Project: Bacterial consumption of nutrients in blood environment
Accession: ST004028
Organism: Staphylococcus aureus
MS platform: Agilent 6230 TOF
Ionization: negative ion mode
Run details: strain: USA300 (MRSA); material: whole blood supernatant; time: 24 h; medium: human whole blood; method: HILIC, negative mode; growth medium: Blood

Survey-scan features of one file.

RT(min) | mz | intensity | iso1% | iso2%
3.78 | 219.958 | 4.8e4 | - | -
3.78 | 216.923 | 4.3e4 | - | -
3.80 | 161.967 | 9.2e4 | - | -
3.80 | 239.945 | 8.8e4 | - | -
3.80 | 221.953 | 6.7e4 | - | -
3.83 | 301.925 | 3.8e4 | - | -
3.85 | 294.898 | 8.8e4 | 19 | 25
3.85 | 196.931 | 7.8e4 | - | -
3.85 | 319.917 | 7.0e4 | - | -
3.85 | 208.938 | 4.4e4 | - | -
3.85 | 241.940 | 3.6e4 | - | -
3.90 | 292.912 | 1.7e5 | - | -
3.90 | 214.925 | 1.1e5 | - | -
3.90 | 290.918 | 8.4e4 | - | -
3.90 | 276.908 | 6.9e4 | - | -
3.91 | 317.921 | 4.4e4 | - | -
3.95 | 119.946 | 3.5e4 | - | -
3.96 | 146.969 | 2.2e5 | - | -
3.96 | 487.304 | 1.3e5 | 31 | 40
3.96 | 514.323 | 5.4e4 | 30 | -
4.01 | 290.924 | 1.0e5 | - | -
4.01 | 214.921 | 9.8e4 | - | -
4.01 | 214.953 | 5.8e4 | - | -
4.13 | 826.558 | 9.9e4 | 55 | -
4.13 | 816.529 | 4.8e4 | 50 | 60
4.18 | 194.935 | 1.1e5 | - | -
4.23 | 194.966 | 6.6e4 | - | -
4.25 | 828.572 | 4.5e4 | 49 | -
4.35 | 339.032 | 8.2e4 | 15 | 14
4.35 | 126.986 | 7.1e4 | - | -
4.35 | 145.976 | 3.6e4 | - | -
4.40 | 212.963 | 7.8e5 | 8 | -
4.40 | 792.530 | 3.9e4 | 48 | 46
4.41 | 144.976 | 5.5e5 | - | -
4.41 | 98.971 | 1.5e5 | - | -
4.41 | 802.558 | 1.1e5 | 49 | 16
4.41 | 100.967 | 8.8e4 | - | -
4.41 | 140.985 | 4.1e4 | - | -
4.43 | 274.942 | 1.8e5 | - | -
4.43 | 292.923 | 1.5e5 | 15 | -
4.48 | 311.037 | 7.0e4 | 17 | 15
4.50 | 239.993 | 3.8e4 | - | -
4.51 | 210.968 | 1.1e6 | - | -
4.51 | 267.010 | 1.2e5 | - | -
4.53 | 297.021 | 3.8e4 | - | -
4.55 | 354.915 | 6.5e4 | - | -
4.58 | 281.026 | 3.0e5 | 12 | -
4.58 | 779.206 | 5.2e4 | 33 | 11
4.58 | 368.918 | 3.4e4 | 21 | -
4.59 | 701.190 | 1.2e5 | 29 | 42
4.59 | 711.218 | 9.4e4 | 30 | 11
4.59 | 134.863 | 4.6e4 | - | -
4.59 | 665.213 | 3.5e4 | 30 | -
4.66 | 194.934 | 6.5e4 | - | -
4.68 | 292.932 | 1.7e5 | - | -
4.68 | 211.969 | 8.7e4 | - | -
4.69 | 132.029 | 2.4e5 | 6 | -
4.69 | 263.070 | 1.0e5 | 14 | -
4.69 | 134.888 | 8.8e4 | - | -
4.69 | 237.958 | 5.9e4 | - | -
4.69 | 299.048 | 4.7e4 | - | -
4.71 | 355.135 | 7.3e4 | 18 | -
4.71 | 370.913 | 6.5e4 | - | -
4.71 | 330.114 | 4.4e4 | - | -
4.71 | 372.905 | 3.5e4 | - | -
4.73 | 290.939 | 2.8e5 | 13 | -
4.73 | 328.116 | 1.2e5 | - | -
4.73 | 288.946 | 1.1e5 | - | -
4.73 | 352.921 | 6.7e4 | 18 | -
4.73 | 251.029 | 5.3e4 | - | -
4.73 | 292.139 | 3.6e4 | - | -
4.74 | 272.950 | 2.4e5 | 13 | -
4.74 | 132.867 | 8.2e4 | - | -
4.74 | 406.133 | 5.9e4 | - | -
4.74 | 270.953 | 5.2e4 | - | -
4.74 | 146.044 | 4.9e4 | - | -
4.76 | 197.962 | 1.2e5 | - | -
4.76 | 170.023 | 7.4e4 | - | -
4.76 | 197.042 | 6.9e4 | - | -
4.76 | 254.958 | 3.4e4 | - | -
4.78 | 573.319 | 1.6e5 | 39 | 11
4.78 | 159.075 | 5.3e4 | - | -
4.78 | 649.512 | 5.2e4 | 41 | 13
4.78 | 813.470 | 4.3e4 | 54 | 21
4.78 | 204.966 | 3.7e4 | - | -
4.78 | 286.028 | 3.5e4 | - | -
4.79 | 249.039 | 2.3e5 | 9 | -
4.79 | 226.044 | 1.3e5 | - | -
4.79 | 223.044 | 6.5e4 | - | -
4.79 | 237.086 | 4.9e4 | - | -
4.79 | 112.040 | 4.4e4 | - | -
4.81 | 248.039 | 2.0e6 | - | -
4.81 | 129.975 | 6.8e4 | - | -
4.83 | 134.046 | 4.7e5 | 8 | -
4.83 | 180.052 | 3.1e5 | - | -
4.83 | 119.035 | 1.6e5 | 8 | -
4.84 | 181.050 | 3.7e4 | - | -
4.88 | 180.971 | 3.0e5 | 4 | -
5.14 | 316.946 | 1.3e5 | - | -
5.19 | 588.896 | 1.5e5 | 12 | -
5.23 | 1132.795 | 3.6e4 | 27 | -
5.24 | 690.877 | 3.4e4 | - | -
5.26 | 1064.807 | 4.3e4 | - | -
5.29 | 724.871 | 1.1e5 | - | -
5.29 | 996.820 | 4.7e4 | - | -
5.31 | 792.858 | 9.2e4 | - | -
5.33 | 860.846 | 6.8e4 | - | -
5.38 | 928.833 | 5.5e4 | - | -
5.76 | 144.975 | 1.1e5 | - | -
5.76 | 540.329 | 5.0e4 | 32 | 9
5.76 | 608.316 | 3.9e4 | 29 | 10
5.78 | 676.304 | 3.5e4 | 32 | -
5.81 | 459.325 | 1.2e5 | 38 | -
6.09 | 656.883 | 1.3e5 | 13 | -
6.09 | 723.501 | 1.1e5 | 41 | 12
6.09 | 791.488 | 5.7e4 | 44 | 15
6.18 | 520.909 | 1.6e5 | - | -
6.21 | 452.921 | 1.2e5 | 10 | -
6.24 | 384.934 | 1.7e5 | - | -
6.63 | 808.832 | 3.6e4 | 21 | 14
6.64 | 740.845 | 4.0e4 | 25 | -
6.71 | 604.870 | 5.4e4 | 17 | 12
6.73 | 672.857 | 5.0e4 | - | -
6.78 | 536.882 | 5.1e4 | 15 | -
6.89 | 468.895 | 4.4e4 | 16 | -
6.89 | 756.818 | 3.5e4 | - | -
7.06 | 620.844 | 3.9e4 | - | -
7.06 | 688.831 | 3.8e4 | - | -
7.11 | 552.856 | 3.6e4 | - | -
7.13 | 400.908 | 4.9e4 | - | -
7.33 | 248.038 | 4.2e4 | - | -
7.34 | 134.046 | 4.2e4 | - | -
7.58 | 348.894 | 4.7e4 | - | -
7.63 | 723.500 | 4.4e4 | 42 | 14
7.84 | 128.958 | 2.1e5 | - | -
7.96 | 280.907 | 4.2e4 | - | -
7.96 | 500.843 | 3.4e4 | - | -
8.06 | 432.856 | 3.4e4 | - | -
8.38 | 949.670 | 7.6e4 | 61 | 22
8.41 | 416.882 | 3.8e4 | - | -
8.79 | 484.869 | 3.9e4 | - | -
8.92 | 332.920 | 5.3e4 | - | -
9.01 | 316.946 | 4.6e4 | - | -
9.17 | 468.895 | 3.6e4 | - | -
9.44 | 239.015 | 4.3e4 | 14 | 12
9.47 | 347.096 | 3.4e5 | 17 | 2
9.47 | 279.108 | 1.4e5 | - | -
9.47 | 337.075 | 3.5e4 | 19 | -
9.51 | 233.098 | 6.5e4 | - | -
10.11 | 460.329 | 5.5e4 | - | -
10.16 | 196.946 | 1.4e5 | - | -
10.19 | 330.077 | 6.3e4 | 13 | -
10.22 | 459.325 | 1.4e5 | - | -
10.22 | 506.334 | 4.8e4 | 26 | -
10.26 | 262.089 | 4.1e4 | - | -
10.26 | 700.480 | 3.8e4 | - | -
10.27 | 505.331 | 1.3e5 | - | -
10.32 | 573.318 | 7.8e4 | - | -
10.32 | 699.476 | 6.4e4 | - | -
10.34 | 745.482 | 3.9e4 | - | -
10.39 | 98.971 | 6.9e4 | - | -
10.42 | 100.967 | 4.7e4 | - | -
10.64 | 218.936 | 3.6e4 | - | -
10.81 | 264.933 | 1.4e5 | - | -
11.01 | 347.096 | 1.8e5 | 17 | 3
11.06 | 279.108 | 6.2e4 | 18 | -
11.11 | 342.164 | 8.6e5 | 17 | 2
11.11 | 274.176 | 2.4e5 | 16 | 3
11.11 | 264.147 | 9.5e4 | 14 | 34
11.11 | 291.166 | 7.9e4 | 17 | -
11.26 | 218.939 | 3.9e4 | - | -
11.31 | 718.303 | 1.1e5 | 37 | 43
11.31 | 728.332 | 4.3e4 | 37 | -
11.39 | 154.061 | 8.3e4 | - | -
11.39 | 222.048 | 5.6e4 | - | -
11.41 | 290.036 | 4.0e4 | - | -
11.42 | 330.077 | 7.4e4 | - | -
11.56 | 180.972 | 6.5e5 | 4 | -
11.57 | 129.975 | 1.7e5 | - | -
11.61 | 102.956 | 7.1e4 | - | -
11.61 | 216.933 | 5.1e4 | 11 | -
11.62 | 126.986 | 7.2e4 | - | -
11.66 | 248.959 | 8.7e5 | - | -
11.67 | 119.035 | 4.2e5 | 8 | -
11.67 | 281.071 | 1.5e5 | 11 | -
11.67 | 212.964 | 1.1e5 | - | -
11.67 | 213.084 | 5.3e4 | 11 | -
11.67 | 316.946 | 4.4e4 | 11 | -
11.69 | 144.976 | 2.2e5 | - | -
11.69 | 254.960 | 1.4e5 | 15 | 18
11.69 | 270.955 | 9.2e4 | 14 | 75
11.69 | 204.967 | 6.7e4 | - | -
11.69 | 186.972 | 6.3e4 | - | -
11.69 | 202.967 | 5.6e4 | - | -
11.69 | 215.020 | 4.5e4 | 20 | 26
11.69 | 230.074 | 3.7e4 | - | -
11.71 | 233.028 | 6.4e5 | 11 | 1
11.71 | 249.962 | 4.6e4 | 28 | -
11.71 | 311.167 | 3.4e4 | 24 | -
11.72 | 140.985 | 1.5e5 | - | -
11.74 | 142.980 | 3.3e5 | 7 | -
11.74 | 342.164 | 1.4e5 | 17 | -
11.74 | 208.972 | 6.8e4 | - | -
11.76 | 210.968 | 3.7e5 | 7 | -
11.76 | 134.865 | 5.5e4 | - | -
11.76 | 132.867 | 5.3e4 | - | -
11.77 | 61.989 | 4.4e5 | - | -
11.77 | 197.962 | 3.5e5 | 3 | 1
11.77 | 146.967 | 9.3e4 | - | -
11.77 | 159.977 | 3.6e4 | - | -
11.77 | 264.147 | 3.4e4 | 22 | 37
11.79 | 158.979 | 1.5e5 | - | -
11.79 | 170.943 | 7.0e4 | - | -
11.81 | 170.868 | 6.3e4 | - | -
11.81 | 162.838 | 5.4e4 | - | -
11.84 | 172.865 | 3.8e4 | - | -
11.86 | 160.841 | 5.7e4 | - | -
12.07 | 232.950 | 5.1e4 | - | -
12.12 | 982.989 | 1.2e5 | 22 | -
12.14 | 170.832 | 4.4e5 | 6 | 84
12.14 | 168.835 | 3.1e5 | - | -
12.14 | 180.861 | 2.1e5 | 9 | 70
12.14 | 178.863 | 1.8e5 | - | -
12.14 | 174.827 | 1.7e5 | 5 | 24
12.14 | 136.870 | 8.1e4 | 9 | 62
12.14 | 134.872 | 7.7e4 | - | -
12.14 | 184.856 | 5.6e4 | - | -
12.31 | 434.871 | 3.9e4 | - | -
12.32 | 304.913 | 1.1e5 | - | -
12.34 | 288.935 | 6.3e4 | - | -
12.44 | 372.900 | 4.1e4 | - | -
12.52 | 174.955 | 3.7e5 | 4 | -
12.54 | 178.973 | 4.3e4 | - | -
12.59 | 206.967 | 5.4e4 | - | -
12.64 | 128.972 | 4.6e4 | - | -
12.66 | 154.973 | 2.9e5 | - | -
12.66 | 256.947 | 5.4e4 | - | -
12.67 | 266.939 | 6.4e4 | - | -
12.67 | 152.977 | 5.9e4 | - | -
12.69 | 230.955 | 2.1e5 | 9 | -
12.69 | 240.955 | 4.3e4 | - | -
12.71 | 282.936 | 6.1e4 | - | -
12.72 | 214.960 | 1.9e5 | 9 | 12
12.72 | 188.960 | 8.6e4 | - | -
12.75 | 290.941 | 5.4e4 | - | -
12.79 | 264.942 | 1.6e5 | 14 | -
12.80 | 280.937 | 7.1e4 | 14 | -
12.87 | 160.841 | 3.7e4 | - | -
12.92 | 238.943 | 4.9e4 | 13 | -
12.94 | 274.947 | 4.7e4 | 16 | -
12.95 | 222.951 | 4.7e4 | - | -
12.97 | 298.935 | 5.1e4 | - | -
13.29 | 155.007 | 5.7e4 | - | -
14.05 | 192.938 | 4.3e4 | 11 | -
14.74 | 192.938 | 3.9e4 | - | -
15.07 | 182.030 | 3.6e4 | - | -
15.92 | 96.961 | 1.4e5 | - | -
22.56 | 256.949 | 4.3e4 | - | -
